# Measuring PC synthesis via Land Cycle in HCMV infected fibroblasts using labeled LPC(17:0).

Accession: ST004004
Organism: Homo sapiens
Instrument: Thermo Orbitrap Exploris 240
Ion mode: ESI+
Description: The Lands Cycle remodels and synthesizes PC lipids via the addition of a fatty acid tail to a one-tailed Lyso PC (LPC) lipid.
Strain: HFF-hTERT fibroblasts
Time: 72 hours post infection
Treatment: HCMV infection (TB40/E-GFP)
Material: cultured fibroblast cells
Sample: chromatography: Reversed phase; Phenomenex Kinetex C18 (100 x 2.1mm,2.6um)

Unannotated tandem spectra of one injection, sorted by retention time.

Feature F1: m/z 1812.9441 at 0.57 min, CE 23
peak_mz = { 186.5946,187.3483,202.0892,228.9633,304.0109,337.0572,398.5149,1676.7068,1679.0447 };
intensity = { 28,26,53,100,30,31,29,33,34 };

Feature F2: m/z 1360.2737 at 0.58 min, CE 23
peak_mz = { 174.0155,182.9878,202.0892,302.3502,308.1905,374.9837,721.4668,733.7498 };
intensity = { 48,52,100,51,54,55,61,61 };

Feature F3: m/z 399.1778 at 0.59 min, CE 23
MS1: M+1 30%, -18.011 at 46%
peak_mz = { 152.9004,171.0105,184.8064,198.0853,205.0856,228.9688,235.0089,254.2876,282.9139,344.9830,399.1777 };
intensity = { 2,2,2,2,2,5,2,2,2,2,100 };

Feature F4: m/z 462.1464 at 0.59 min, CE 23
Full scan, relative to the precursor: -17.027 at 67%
peak_mz = { 145.9951,165.0657,166.8629,202.0894,239.9003 };
intensity = { 55,55,54,100,53 };

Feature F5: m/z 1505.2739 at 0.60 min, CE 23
peak_mz = { 164.0808,300.7525,477.7132,639.5836,1173.9128,1237.2783 };
intensity = { 69,81,74,74,86,100 };

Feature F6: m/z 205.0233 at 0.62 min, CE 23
peak_mz = { 55.0563,68.0154,88.9782,148.1055,151.9876,177.2059,187.9815,203.0843,205.0233 };
intensity = { 10,10,21,9,10,9,9,13,100 };

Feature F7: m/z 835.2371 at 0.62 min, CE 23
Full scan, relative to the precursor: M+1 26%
peak_mz = { 116.9541,136.8482,190.1569,202.0893,274.2050,356.0715,357.0654,534.1310,703.3540 };
intensity = { 58,54,57,83,57,70,100,57,85 };

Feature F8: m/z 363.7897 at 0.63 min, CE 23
peak_mz = { 51.0805,52.9871,65.9594,152.9339,202.0894,290.3422 };
intensity = { 59,56,47,67,100,50 };

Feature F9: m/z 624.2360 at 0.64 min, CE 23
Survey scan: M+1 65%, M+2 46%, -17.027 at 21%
peak_mz = { 122.0778,137.8893,159.8322,202.0894,228.9685 };
intensity = { 60,58,51,100,96 };

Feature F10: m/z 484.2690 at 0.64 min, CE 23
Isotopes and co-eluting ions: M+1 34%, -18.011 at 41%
peak_mz = { 76.9394,78.9072,90.8849,103.8850,202.0894,224.0890,228.9630,248.1768,484.2755 };
intensity = { 31,36,31,38,72,32,53,39,100 };

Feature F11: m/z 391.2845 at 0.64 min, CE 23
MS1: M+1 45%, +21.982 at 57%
peak_mz = { 80.9586,93.9386,139.9368,145.0566,149.9251,228.9703,264.8326 };
intensity = { 78,58,64,59,56,100,84 };

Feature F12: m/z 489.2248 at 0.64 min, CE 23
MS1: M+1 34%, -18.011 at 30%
peak_mz = { 61.0394,86.0336,104.9674,228.9645,307.0114,342.6544,364.9716,400.9878,489.2258 };
intensity = { 5,5,5,6,6,5,5,6,100 };

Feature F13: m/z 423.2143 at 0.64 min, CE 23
peak_mz = { 160.8466,186.8588,243.7406,247.9560,338.7809,377.4349,423.2139 };
intensity = { 5,5,4,5,4,4,100 };

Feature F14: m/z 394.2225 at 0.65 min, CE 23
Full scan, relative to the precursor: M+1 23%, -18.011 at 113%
peak_mz = { 51.6118,55.6362,59.1295,62.3198,74.6772,107.7209,131.7895,169.3303,189.5623,202.9681,247.6014,249.7835,262.2300,264.6147 };
intensity = { 72,73,73,75,87,100,74,73,87,85,76,75,76,72 };

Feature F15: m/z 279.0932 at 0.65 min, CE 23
peak_mz = { 67.9582,101.9815,150.9072,167.0997,228.9687,279.0930 };
intensity = { 6,5,6,6,7,100 };

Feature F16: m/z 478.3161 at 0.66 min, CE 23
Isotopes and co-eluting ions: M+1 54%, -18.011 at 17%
peak_mz = { 53.8993,86.9534,117.8819,135.0789,202.0894,228.9602,272.7787 };
intensity = { 46,47,47,49,100,69,46 };

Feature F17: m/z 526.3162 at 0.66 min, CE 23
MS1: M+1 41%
peak_mz = { 94.1130,115.4684,124.6900,201.8424,238.0335 };
intensity = { 86,80,90,100,75 };

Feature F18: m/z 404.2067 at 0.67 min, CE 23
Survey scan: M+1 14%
peak_mz = { 61.0424,84.0793,87.9721,131.8214,138.9417,148.9326,168.0528,202.0893,248.1868,306.9987 };
intensity = { 58,51,56,55,60,57,52,100,53,56 };

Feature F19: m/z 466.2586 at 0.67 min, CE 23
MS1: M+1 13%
peak_mz = { 56.9910,120.0506,139.0499,139.9247,202.0894,371.4089 };
intensity = { 46,47,48,52,100,51 };

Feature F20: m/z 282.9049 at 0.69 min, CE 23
peak_mz = { 57.0495,151.0370,218.1224,240.9210,250.2006 };
intensity = { 99,88,87,95,100 };

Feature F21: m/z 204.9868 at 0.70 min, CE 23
peak_mz = { 88.9780,92.9044,105.9328,174.2081,202.0894,204.9868 };
intensity = { 16,9,9,10,19,100 };

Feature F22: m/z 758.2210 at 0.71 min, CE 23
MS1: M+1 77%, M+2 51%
peak_mz = { 149.0452,167.0557,221.0849,225.0431,239.0952,281.0512,295.1038,299.0619,341.0180,355.0700,359.0276,415.0363,429.0886,503.1074 };
intensity = { 15,11,11,13,11,25,12,100,9,39,35,33,55,56 };

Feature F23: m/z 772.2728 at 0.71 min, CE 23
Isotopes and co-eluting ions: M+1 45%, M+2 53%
peak_mz = { 80.9480,92.9999,107.9670,131.8430,150.0307,192.7680,228.9580,228.9735,345.3589,463.7264 };
intensity = { 44,38,42,36,41,36,78,100,45,40 };

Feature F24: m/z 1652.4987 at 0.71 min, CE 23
peak_mz = { 202.0892,228.9599,228.9748,260.3351,286.3615,543.6976,1374.8206,1421.6873 };
intensity = { 77,100,96,42,38,42,48,43 };

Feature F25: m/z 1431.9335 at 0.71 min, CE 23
peak_mz = { 169.2130,182.8927,215.9102,280.7437,381.0844,881.4053,917.2786 };
intensity = { 100,79,89,85,88,85,98 };

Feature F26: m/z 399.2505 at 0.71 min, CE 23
peak_mz = { 55.9444,73.0666,84.0765,129.1583,133.9532,142.0083,144.9390,167.9371,175.0620,276.8813,336.2283,386.7372 };
intensity = { 96,92,84,85,83,89,100,89,96,90,90,87 };

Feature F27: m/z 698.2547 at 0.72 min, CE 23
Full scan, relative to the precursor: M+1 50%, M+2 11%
peak_mz = { 86.0154,115.9227,116.8878,116.9054,140.0178,202.0894,235.0813,259.8900,369.1208,462.0587,663.9072 };
intensity = { 56,53,53,60,50,100,57,46,58,56,63 };

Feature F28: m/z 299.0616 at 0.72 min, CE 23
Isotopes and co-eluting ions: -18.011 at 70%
peak_mz = { 77.9648,80.0626,194.0167,202.0894,225.1280,227.8284,228.9699,281.0520,299.0630 };
intensity = { 51,56,62,100,98,48,59,56,81 };

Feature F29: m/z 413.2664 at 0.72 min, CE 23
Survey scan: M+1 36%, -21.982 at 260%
peak_mz = { 74.0331,87.9818,88.9783,174.1136,174.1987,228.9707,237.8216,259.2575,259.8368,260.9976,413.2656 };
intensity = { 12,11,12,11,10,14,11,10,13,10,100 };

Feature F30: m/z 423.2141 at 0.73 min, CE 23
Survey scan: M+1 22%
peak_mz = { 54.2093,55.2365,57.4703,59.5473,66.1545,77.3180,88.7674,89.7415,95.5010,95.6939,131.5331,145.0989,239.7006,272.7842 };
intensity = { 86,84,81,95,86,96,87,82,89,84,95,100,94,87 };

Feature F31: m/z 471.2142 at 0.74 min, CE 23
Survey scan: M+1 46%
peak_mz = { 88.9780,147.1761,202.0659,202.0894,204.0268,228.9705,291.8631,308.2688,471.2153 };
intensity = { 19,18,33,26,13,15,15,15,100 };

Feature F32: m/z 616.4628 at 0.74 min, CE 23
peak_mz = { 133.0865,135.0714,137.9037,372.0307,613.7593 };
intensity = { 100,72,61,82,75 };

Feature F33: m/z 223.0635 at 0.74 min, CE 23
peak_mz = { 170.1550,223.0640 };
intensity = { 13,100 };

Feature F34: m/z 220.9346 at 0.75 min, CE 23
peak_mz = { 54.0664,74.9938,85.0288,90.9768,106.1137,135.9798,156.1057,159.8517 };
intensity = { 26,27,23,100,25,30,30,29 };

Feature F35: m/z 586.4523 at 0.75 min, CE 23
peak_mz = { 72.1794,75.1602,95.3167,106.2852,202.0894,209.5302,216.5448,221.4292,277.2631 };
intensity = { 55,61,57,53,100,61,63,66,59 };

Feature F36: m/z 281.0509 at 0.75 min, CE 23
peak_mz = { 62.9846,72.9917,86.1199,92.9033,133.0465,228.9703,236.1293,240.1460,247.8500,262.7669,281.0513 };
intensity = { 21,20,22,20,21,100,21,22,26,25,80 };

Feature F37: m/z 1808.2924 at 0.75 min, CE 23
peak_mz = { 202.0780,259.1326,305.5661,353.2268,725.3407,1161.4668,1243.1361 };
intensity = { 100,23,27,26,25,25,30 };

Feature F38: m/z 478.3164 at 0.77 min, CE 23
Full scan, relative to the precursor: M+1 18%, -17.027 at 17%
peak_mz = { 73.9554,108.9729,153.8420,202.0777,263.0760,422.4735,437.6844 };
intensity = { 20,18,18,100,18,18,19 };

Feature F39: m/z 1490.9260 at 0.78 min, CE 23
peak_mz = { 176.9301,177.1514,202.0778,207.7949,228.9664,293.1602,353.9113,396.2117,431.8994,1112.4465,1242.5354,1328.3051 };
intensity = { 20,19,80,23,100,18,18,22,22,20,18,18 };

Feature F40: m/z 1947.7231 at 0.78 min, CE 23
peak_mz = { 163.5814,185.3316,202.0779,210.3846,261.8012,268.9757,320.9050,463.1041,767.9761,1000.2938,1002.5115,1585.0892,1698.4039,1713.3750 };
intensity = { 17,16,100,17,19,18,16,18,19,20,18,17,19,18 };

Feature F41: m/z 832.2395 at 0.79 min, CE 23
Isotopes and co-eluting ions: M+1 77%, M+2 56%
peak_mz = { 195.8158,202.0677,202.0776,221.0845,228.9696,239.0953,281.0523,299.0626,355.0700,359.0291,415.0375,429.0886,503.1068,608.4401 };
intensity = { 7,7,32,15,12,10,10,25,100,8,15,22,8,7 };

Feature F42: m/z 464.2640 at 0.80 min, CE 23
peak_mz = { 62.8854,84.9074,99.9813,202.0777,235.7663,448.1679 };
intensity = { 20,19,19,100,18,20 };

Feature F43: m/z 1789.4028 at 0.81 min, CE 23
peak_mz = { 180.6228,228.9617,230.0863,243.8572,334.7146,499.7659,598.9395,1710.8398 };
intensity = { 40,100,47,43,46,48,44,49 };

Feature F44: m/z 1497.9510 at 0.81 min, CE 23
peak_mz = { 265.0437,388.4560,406.7996,406.8326,474.7456,569.2960,675.7431,1481.5752 };
intensity = { 78,81,100,84,79,86,100,85 };

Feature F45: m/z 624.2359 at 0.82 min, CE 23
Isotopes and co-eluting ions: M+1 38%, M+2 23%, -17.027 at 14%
peak_mz = { 105.1123,292.1108,351.1589,495.4655,554.9061 };
intensity = { 72,90,100,79,79 };

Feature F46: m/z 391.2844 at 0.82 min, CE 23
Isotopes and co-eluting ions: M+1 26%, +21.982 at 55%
peak_mz = { 50.8380,54.0041,55.3225,56.1190,72.2034,73.4046,94.4773,113.6331,157.8900,167.5061,196.7501,202.6080,365.8006 };
intensity = { 98,82,100,92,79,83,90,82,85,77,93,76,90 };

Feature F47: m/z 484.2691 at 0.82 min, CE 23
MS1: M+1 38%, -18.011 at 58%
peak_mz = { 54.0718,55.0626,64.9686,66.9148,92.9324,94.9265,115.0154,139.9564,182.8303,228.9698,230.2621,484.2749 };
intensity = { 25,23,27,24,27,26,24,32,26,42,29,100 };

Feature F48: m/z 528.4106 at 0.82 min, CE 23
peak_mz = { 97.9756,203.1856,353.7696,474.9009 };
intensity = { 83,93,100,82 };

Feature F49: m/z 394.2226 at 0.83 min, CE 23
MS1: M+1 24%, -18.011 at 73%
peak_mz = { 65.0315,88.9781,223.1051,228.9687,235.8638 };
intensity = { 76,89,77,100,81 };

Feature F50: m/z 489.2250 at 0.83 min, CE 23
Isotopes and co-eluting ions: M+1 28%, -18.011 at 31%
peak_mz = { 112.0020,144.1121,164.8512,192.2182,259.1448,306.2094,316.9614,352.1147,362.2033,418.9955,489.2248 };
intensity = { 5,6,6,6,6,6,6,6,5,9,100 };

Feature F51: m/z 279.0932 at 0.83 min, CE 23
peak_mz = { 98.9938,101.0309,228.9733,279.0933 };
intensity = { 5,5,5,100 };

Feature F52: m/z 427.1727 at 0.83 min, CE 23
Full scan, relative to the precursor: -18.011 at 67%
peak_mz = { 88.9782,145.9643,200.1616,221.7789,364.1357,427.1711 };
intensity = { 20,21,21,22,17,100 };

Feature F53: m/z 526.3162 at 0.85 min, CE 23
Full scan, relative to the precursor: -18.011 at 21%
peak_mz = { 115.0784,171.1709,221.1145,240.8115,276.7427,313.9743,423.4814,431.0739,454.2614 };
intensity = { 84,93,87,77,96,100,86,76,79 };

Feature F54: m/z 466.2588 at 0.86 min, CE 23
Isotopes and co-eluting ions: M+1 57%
peak_mz = { 107.9794,202.0894,267.2234,394.4605,414.3005,458.9123 };
intensity = { 46,100,50,58,60,48 };

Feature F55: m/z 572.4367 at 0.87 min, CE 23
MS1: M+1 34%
peak_mz = { 98.0450,129.0968,276.1236,311.7288,321.2745,328.1555,343.8110 };
intensity = { 82,90,100,92,90,79,89 };

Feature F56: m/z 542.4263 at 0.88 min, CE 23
peak_mz = { 96.9492,108.9807,477.2510,529.9562 };
intensity = { 71,67,77,100 };

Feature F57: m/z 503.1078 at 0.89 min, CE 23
peak_mz = { 57.9033,61.9927,107.1261,138.8592,149.0451,159.1750,167.0554,281.0510,299.0614,330.2255,394.3018,415.0369 };
intensity = { 28,27,28,29,35,38,36,37,100,36,29,52 };

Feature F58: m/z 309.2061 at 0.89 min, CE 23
peak_mz = { 68.0866,75.9996,97.0300,223.0351,283.1453 };
intensity = { 98,99,100,90,95 };

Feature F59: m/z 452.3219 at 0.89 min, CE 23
peak_mz = { 53.9214,56.0044,97.1038,151.8546 };
intensity = { 100,92,100,95 };

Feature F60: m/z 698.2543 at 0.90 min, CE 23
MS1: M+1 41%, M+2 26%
peak_mz = { 91.9595,155.0789,202.0658,226.2282,295.1041,325.9669,458.4539,526.1701,531.5267 };
intensity = { 42,45,100,45,44,50,48,46,40 };

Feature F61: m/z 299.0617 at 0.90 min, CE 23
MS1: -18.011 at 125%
peak_mz = { 103.9477,168.0246,225.1272,228.9687,238.9417,296.2728,299.0624 };
intensity = { 56,59,61,73,62,54,100 };

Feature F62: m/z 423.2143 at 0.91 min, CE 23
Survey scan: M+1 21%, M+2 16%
peak_mz = { 79.9462,103.8998,130.1070,202.0894,228.9636,423.2138 };
intensity = { 6,7,8,14,35,100 };

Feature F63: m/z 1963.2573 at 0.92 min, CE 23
peak_mz = { 228.9688,235.0444,574.7104,1654.6017 };
intensity = { 100,25,24,28 };

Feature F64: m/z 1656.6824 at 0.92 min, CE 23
peak_mz = { 175.0455,202.0892,228.9595,228.9743,276.7369,284.6725,433.5989,441.7238,1531.3590 };
intensity = { 44,91,100,88,47,45,46,39,52 };

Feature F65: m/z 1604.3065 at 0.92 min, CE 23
peak_mz = { 153.5290,217.9016,240.3720,241.9815,279.2495,302.5937,346.8207,362.7419,466.9674,920.4556,1430.6685 };
intensity = { 91,82,77,89,83,100,88,85,80,98,81 };

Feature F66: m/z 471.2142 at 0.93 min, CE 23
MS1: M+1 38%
peak_mz = { 153.1023,228.9568,228.9712,367.9798,471.2143 };
intensity = { 12,26,41,14,100 };

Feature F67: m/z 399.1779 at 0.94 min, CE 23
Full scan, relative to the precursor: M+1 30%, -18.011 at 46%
peak_mz = { 55.9680,67.8958,178.9078,228.9612,230.2302,232.8112,399.1775 };
intensity = { 2,2,2,8,2,2,100 };

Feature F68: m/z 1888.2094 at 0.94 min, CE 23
peak_mz = { 150.9485,165.7334,165.8903,202.0892,228.9646,252.6958,274.4604,776.3770,785.4025,787.2614,943.8786,1058.2922,1580.5225 };
intensity = { 23,22,25,35,100,23,22,22,24,22,23,23,24 };

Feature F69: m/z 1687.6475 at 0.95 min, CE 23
peak_mz = { 152.5243,184.1345,202.0892,222.1186,246.8763,352.4645,368.0335,476.7885,829.3327,861.6973,954.9083,1051.5460,1424.4944,1463.8965 };
intensity = { 61,50,100,56,57,56,65,49,56,56,60,56,54,64 };

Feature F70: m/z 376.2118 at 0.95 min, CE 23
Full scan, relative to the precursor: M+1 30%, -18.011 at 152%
peak_mz = { 100.5684 };
intensity = { 100 };

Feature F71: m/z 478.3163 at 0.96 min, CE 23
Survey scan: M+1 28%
peak_mz = { 51.4700,55.8939,60.6021,72.1119,78.0737,80.5405,82.4119,82.6893,91.4614,122.7732,186.6819,446.3358 };
intensity = { 91,81,100,99,99,77,84,80,88,97,99,82 };

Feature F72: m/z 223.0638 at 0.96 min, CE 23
peak_mz = { 165.1804,202.0894,207.0312,223.0639 };
intensity = { 11,20,13,100 };

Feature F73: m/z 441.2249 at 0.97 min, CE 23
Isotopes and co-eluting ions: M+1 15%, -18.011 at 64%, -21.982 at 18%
peak_mz = { 103.0763,107.9801,228.9625,228.9750,441.2248 };
intensity = { 3,3,5,4,100 };

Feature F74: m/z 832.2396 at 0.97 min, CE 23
peak_mz = { 202.0892,202.7815,221.0846,225.0426,281.0507,297.7975,299.0620,355.0699,357.7837,429.0888,636.8246,685.7393,699.8240,705.4283 };
intensity = { 16,11,21,10,14,10,28,100,10,22,11,11,11,11 };

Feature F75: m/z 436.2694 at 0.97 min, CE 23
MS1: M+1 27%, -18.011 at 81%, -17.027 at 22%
peak_mz = { 68.0689,83.9220,111.1026,114.0056,178.8176,228.9683,427.7572 };
intensity = { 23,25,22,20,20,100,22 };

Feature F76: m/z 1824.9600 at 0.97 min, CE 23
peak_mz = { 166.6074,225.2432,231.4998,330.5125,376.4543,624.4312,635.0231,778.8162,985.9563,1026.6296,1179.2996 };
intensity = { 80,80,81,83,100,91,81,91,90,76,83 };

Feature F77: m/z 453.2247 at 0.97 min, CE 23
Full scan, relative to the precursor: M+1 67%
peak_mz = { 74.8756,87.4139,89.8115,119.1250,135.2119,136.4146,218.5323,221.6821,249.3532,453.2248 };
intensity = { 25,19,19,19,20,18,25,23,20,100 };

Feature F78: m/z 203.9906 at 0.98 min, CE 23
peak_mz = { 46.6861,51.6418,55.6452,77.2402,80.7492,100.4777,102.4521,116.5330,143.6808,156.7900,203.9902 };
intensity = { 14,13,13,16,16,13,13,14,14,14,100 };

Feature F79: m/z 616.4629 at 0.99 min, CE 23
peak_mz = { 76.9351,125.1350,157.1489,183.8795,221.1766,344.6769,437.7654,489.8788,573.1500 };
intensity = { 100,93,82,81,91,94,93,97,87 };

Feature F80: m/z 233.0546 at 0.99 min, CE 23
peak_mz = { 88.9782,108.8549,152.9550,233.0538 };
intensity = { 28,15,15,100 };

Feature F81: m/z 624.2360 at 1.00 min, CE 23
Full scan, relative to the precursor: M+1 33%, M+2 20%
peak_mz = { 92.8877,102.0873,105.8948,202.0893,205.9329,228.9633,257.0349,266.2572,429.3447 };
intensity = { 71,62,63,100,59,80,77,78,75 };

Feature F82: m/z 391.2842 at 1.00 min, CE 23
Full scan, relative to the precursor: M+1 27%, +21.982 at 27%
peak_mz = { 50.3466,58.2335,66.5816,82.8422,119.5720,161.4140,170.3853,228.9625 };
intensity = { 65,61,60,58,59,66,64,100 };

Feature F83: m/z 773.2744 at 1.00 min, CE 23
peak_mz = { 82.9849,88.9851,102.9633,129.1218,228.9647,351.1333,393.0302,433.4807 };
intensity = { 79,94,93,98,99,83,100,90 };

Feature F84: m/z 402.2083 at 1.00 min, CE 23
peak_mz = { 51.2263,63.8572,71.6135,75.3459,77.2670,77.6553,79.7209,106.7075,120.9991,124.6370,139.1489,141.6649,159.4837,176.5850 };
intensity = { 94,91,100,80,75,75,82,80,80,92,88,85,92,79 };

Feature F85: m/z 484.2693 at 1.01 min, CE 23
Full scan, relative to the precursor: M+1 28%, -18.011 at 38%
peak_mz = { 54.9138,117.9420,216.1513,347.9825,354.8114 };
intensity = { 78,84,87,100,95 };

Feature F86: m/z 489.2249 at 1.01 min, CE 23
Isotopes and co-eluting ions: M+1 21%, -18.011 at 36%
peak_mz = { 85.9986,204.1578,261.2024,341.0981,416.4649,489.2246 };
intensity = { 5,5,5,5,5,100 };

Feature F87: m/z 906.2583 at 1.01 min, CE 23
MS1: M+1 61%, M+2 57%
peak_mz = { 190.9831,202.0775,286.2343,287.2664,355.0710,359.0300,429.0887,471.0919,570.5483 };
intensity = { 22,100,19,19,46,23,46,29,20 };

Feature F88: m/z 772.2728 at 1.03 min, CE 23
peak_mz = { 80.9478,202.0778,203.0818,228.9633,302.7890,335.3402,342.9686,484.2638,566.8520 };
intensity = { 20,100,17,21,19,16,17,15,16 };

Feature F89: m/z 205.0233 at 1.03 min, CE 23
peak_mz = { 160.0703,202.0775,205.0234 };
intensity = { 9,64,100 };

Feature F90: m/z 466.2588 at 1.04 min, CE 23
peak_mz = { 60.0829,130.9500,162.9490,202.0775,203.0814,246.1438,331.9849,442.4728,455.9348 };
intensity = { 19,19,19,100,21,18,21,21,19 };

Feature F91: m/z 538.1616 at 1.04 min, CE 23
peak_mz = { 178.1937,202.0778,212.8182,336.7806 };
intensity = { 16,100,16,18 };
